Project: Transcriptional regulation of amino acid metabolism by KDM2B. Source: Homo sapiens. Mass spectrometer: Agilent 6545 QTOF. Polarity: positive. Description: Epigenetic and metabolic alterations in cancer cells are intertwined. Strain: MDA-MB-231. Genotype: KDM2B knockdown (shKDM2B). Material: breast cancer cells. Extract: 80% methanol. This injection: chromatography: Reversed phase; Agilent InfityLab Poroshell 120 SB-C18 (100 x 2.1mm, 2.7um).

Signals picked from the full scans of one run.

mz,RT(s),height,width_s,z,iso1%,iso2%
309.2525,1023,1.5e5,3,-,-,-
380.1970,1024,1.2e6,4,-,-,-
436.2606,1024,1.0e6,4,1,30,-
283.0719,1024,3.9e5,4,-,-,-
450.2750,1024,3.3e5,3,-,-,-
414.3208,1024,3.0e5,4,-,-,-
334.2943,1024,2.5e5,10,-,-,-
335.1645,1024,1.7e5,12,-,-,-
127.1114,1024,1.6e5,3,-,-,-
213.1841,1024,1.5e5,24,-,-,-
318.2988,1025,1.3e6,17,1,21,-
422.2891,1025,8.2e5,4,1,25,-
542.4244,1025,6.0e5,4,1,31,-
122.9748,1025,3.2e5,10,-,-,-
405.2623,1025,3.1e5,3,-,-,-
368.3151,1025,2.8e5,6,-,-,-
117.0909,1025,2.5e5,59,-,-,-
459.2396,1025,2.2e5,7,-,-,-
546.4790,1025,1.5e5,12,-,-,-
381.2961,1026,8.5e5,8,1,21,-
586.4524,1026,6.4e5,3,-,-,-
647.6447,1026,3.5e5,7,1,48,-
402.3751,1026,3.4e5,48,-,-,-
962.6341,1026,2.5e5,13,1,60,-
172.9872,1026,2.1e5,8,-,-,-
139.1112,1026,1.6e5,18,-,-,-
458.3472,1026,3.9e5,6,1,29,-
407.2777,1026,3.4e5,4,-,-,-
404.3717,1026,3.1e5,8,-,-,-
301.2726,1026,2.6e5,8,-,-,-
424.3050,1026,1.7e5,4,-,-,-
630.4780,1027,5.2e5,4,1,35,-
341.3034,1028,1.0e6,10,1,28,-
267.2672,1028,6.2e5,105,1,21,-
430.4067,1028,3.5e5,26,-,-,-
674.5038,1028,3.0e5,3,-,-,-
468.4579,1028,2.2e5,25,-,-,-
416.2659,1028,2.2e5,5,-,-,-
718.5291,1028,1.7e5,4,-,-,-
386.3617,1028,1.6e5,6,-,-,-
295.2737,1029,5.2e5,15,-,-,-
546.4000,1029,3.2e5,5,-,-,-
326.3048,1030,4.3e5,7,-,-,-
534.3326,1030,1.9e5,6,-,-,-
323.2931,1030,1.6e5,10,-,-,-
502.3157,1030,7.6e5,3,1,30,-
493.4066,1030,4.2e5,40,-,-,-
590.4255,1030,3.8e5,6,1,32,-
358.3308,1030,2.2e5,10,-,-,-
485.2881,1030,1.9e5,3,-,-,-
530.3458,1030,1.8e5,3,-,-,-
275.1631,1030,1.6e5,20,-,-,-
517.3070,1030,1.5e5,8,-,-,-
303.2521,1031,6.3e5,4,-,-,-
320.2789,1031,5.4e5,4,-,-,-
634.4501,1031,3.0e5,6,1,37,-
407.2671,1032,6.2e5,3,1,26,-
362.2102,1032,4.6e5,3,-,-,-
678.4761,1032,2.3e5,7,1,39,-
250.0856,1033,9.9e5,4,-,-,-
435.2987,1033,1.4e5,3,-,-,-
600.4124,1033,2.0e5,21,-,-,-
722.5026,1033,1.8e5,5,1,40,-
399.3575,1034,4.8e5,4,1,38,-
426.3930,1035,1.5e5,7,-,-,-
440.2670,1035,3.2e5,6,-,-,-
460.2924,1035,1.8e5,6,-,-,-
247.2046,1035,1.6e5,7,-,-,-
422.2889,1036,4.5e5,4,1,29,-
257.1896,1036,1.5e5,9,-,-,-
367.1316,1037,4.2e5,5,1,28,-
122.9748,1037,3.6e5,9,-,-,-
300.2603,1037,2.9e5,4,-,-,-
127.1114,1037,2.5e5,4,-,-,-
336.3096,1037,1.9e5,10,-,-,-
281.2469,1037,8.4e5,5,-,-,-
468.3886,1037,6.6e5,9,1,28,-
512.4152,1038,8.2e5,9,1,29,-
380.3357,1038,3.7e5,6,-,-,-
496.3401,1039,4.3e5,5,1,34,-
424.3625,1040,5.6e5,8,-,-,-
503.1475,1040,1.7e5,6,-,-,-
274.2730,1040,3.0e5,156,-,-,-
290.2679,1041,4.5e5,5,-,-,-
295.2622,1041,3.0e5,10,-,-,-
398.3620,1041,1.8e5,13,-,-,-
272.2573,1042,4.9e5,6,-,-,-
279.1582,1042,4.3e5,3,-,-,-
181.0491,1043,7.8e5,6,-,-,-
381.3826,1043,4.7e5,10,1,31,-
413.2656,1043,2.2e5,8,-,-,-
500.3362,1043,1.7e5,4,-,-,-
600.4680,1044,1.4e6,8,1,38,8
255.2313,1044,1.1e6,5,1,17,-
556.4410,1044,9.4e5,9,1,33,-
292.2831,1044,6.1e5,3,-,-,-
275.2569,1044,5.8e5,4,1,20,-
732.5455,1044,4.7e5,9,1,45,-
583.4399,1044,1.8e5,3,-,-,-
644.4931,1044,1.4e6,9,1,32,8
627.4675,1044,2.0e5,5,-,-,-
333.3331,1044,1.6e5,75,-,-,-
360.3613,1045,2.5e5,56,-,-,-
776.5724,1045,2.1e5,8,1,43,-
688.5199,1046,8.9e5,9,1,36,-
319.2840,1046,1.9e5,3,-,-,-
295.2737,1046,1.7e5,6,-,-,-
751.5597,1046,1.6e5,19,-,-,-
289.2521,1046,1.6e5,3,-,-,-
587.3996,1046,1.5e5,24,-,-,-
316.2832,1046,1.4e6,4,1,20,-
269.2466,1046,7.2e5,6,1,18,-
737.5450,1046,4.4e5,26,-,-,-
422.2889,1046,3.6e5,6,1,23,-
263.2364,1046,3.1e5,5,-,-,-
522.4361,1046,2.9e5,21,-,-,-
405.2622,1046,2.0e5,3,-,-,-
321.2392,1046,1.9e5,4,-,-,-
417.3351,1046,1.8e5,8,-,-,-
287.2576,1046,1.7e5,6,-,-,-
353.2216,1046,1.6e5,71,-,-,-
380.3358,1047,5.6e5,4,-,-,-
520.4356,1047,2.4e5,38,-,-,-
302.2678,1048,2.8e5,4,-,-,-
355.3199,1048,1.5e5,4,-,-,-
424.3623,1049,5.9e5,3,-,-,-
286.2730,1049,3.1e5,5,-,-,-
348.2736,1049,3.1e5,5,-,-,-
185.1643,1049,2.5e5,231,-,-,-
334.2942,1049,2.0e5,6,-,-,-
301.2730,1049,1.4e5,3,-,-,-
174.9877,1049,1.6e5,47,-,-,-
414.2991,1050,8.4e5,4,1,29,-
736.5404,1050,8.1e5,26,-,-,-
764.5728,1050,4.4e5,25,1,57,-
414.4109,1050,4.0e5,33,1,32,-
750.5565,1050,3.0e5,24,-,-,-
482.3680,1050,1.8e5,40,-,-,-
323.2562,1050,1.7e5,6,-,-,-
389.2679,1051,4.5e5,3,-,-,-
136.1117,1051,2.5e5,25,-,-,-
685.4342,1051,1.7e5,26,-,-,-
534.4345,1051,7.3e5,14,-,-,-
340.3201,1051,4.4e5,3,-,-,-
554.1741,1051,3.3e5,5,1,47,44
342.3356,1051,1.8e5,6,-,-,-
325.3093,1051,1.6e5,8,-,-,-
496.3397,1052,1.4e6,5,1,25,-
371.3153,1052,9.7e5,3,-,-,-
388.3409,1052,6.0e5,7,-,-,-
522.3543,1052,5.8e5,4,1,32,-
357.3098,1052,2.2e5,4,-,-,-
329.2678,1052,1.6e5,25,-,-,-
280.2629,1053,5.8e5,4,-,-,-
201.0056,1053,2.5e5,159,-,-,-
416.3726,1053,2.5e5,10,-,-,-
604.3350,1053,1.4e5,9,-,-,-
387.3648,1053,6.8e5,61,-,-,-
535.4380,1053,2.7e5,17,-,-,-
386.3617,1054,8.9e5,8,-,-,-
340.3471,1054,2.5e5,3,-,-,-
587.3083,1054,1.8e5,6,-,-,-
397.3783,1056,1.4e5,6,-,-,-
907.5755,1056,1.4e5,4,-,-,-
906.5701,1056,1.5e5,5,-,-,-
334.2942,1057,3.2e5,6,-,-,-
317.2675,1057,2.7e5,4,-,-,-
314.2682,1058,6.6e5,3,-,-,-
522.4363,1058,3.4e5,7,1,43,-
136.1117,1058,2.9e5,26,-,-,-
526.4893,1058,2.4e5,17,-,-,-
301.2722,1058,1.5e5,3,-,-,-
316.2832,1058,7.2e5,7,-,-,-
284.2657,1058,3.0e5,6,-,-,-
344.3147,1058,2.5e5,9,-,-,-
253.2520,1058,1.8e5,5,-,-,-
734.5675,1058,1.5e5,14,-,-,-
255.2313,1059,7.5e5,5,-,-,-
313.2731,1059,7.4e5,6,-,-,-
368.4243,1059,7.2e5,6,1,31,-
272.2572,1059,6.8e5,4,1,18,-
350.3258,1059,5.2e5,11,-,-,-
129.9795,1059,4.3e5,12,-,-,-
298.2733,1059,1.7e5,4,-,-,-
734.6322,1059,1.5e5,14,-,-,-
492.3221,1060,1.1e6,7,-,-,-
472.4530,1060,5.9e5,88,1,34,-
443.4455,1060,5.1e5,53,-,-,-
520.3532,1060,3.8e5,10,-,-,-
348.2736,1060,2.5e5,6,-,-,-
287.2359,1060,1.8e5,9,-,-,-
440.4279,1060,1.7e5,22,-,-,-
199.1797,1060,7.3e5,164,-,-,-
327.2995,1060,4.9e5,4,-,-,-
157.1332,1060,4.0e5,329,-,-,-
251.0458,1060,3.5e5,11,-,-,-
466.3787,1060,2.1e5,20,-,-,-
497.2774,1060,1.8e5,10,-,-,-
328.2829,1060,1.8e5,5,-,-,-
191.1535,1060,1.7e5,61,-,-,-
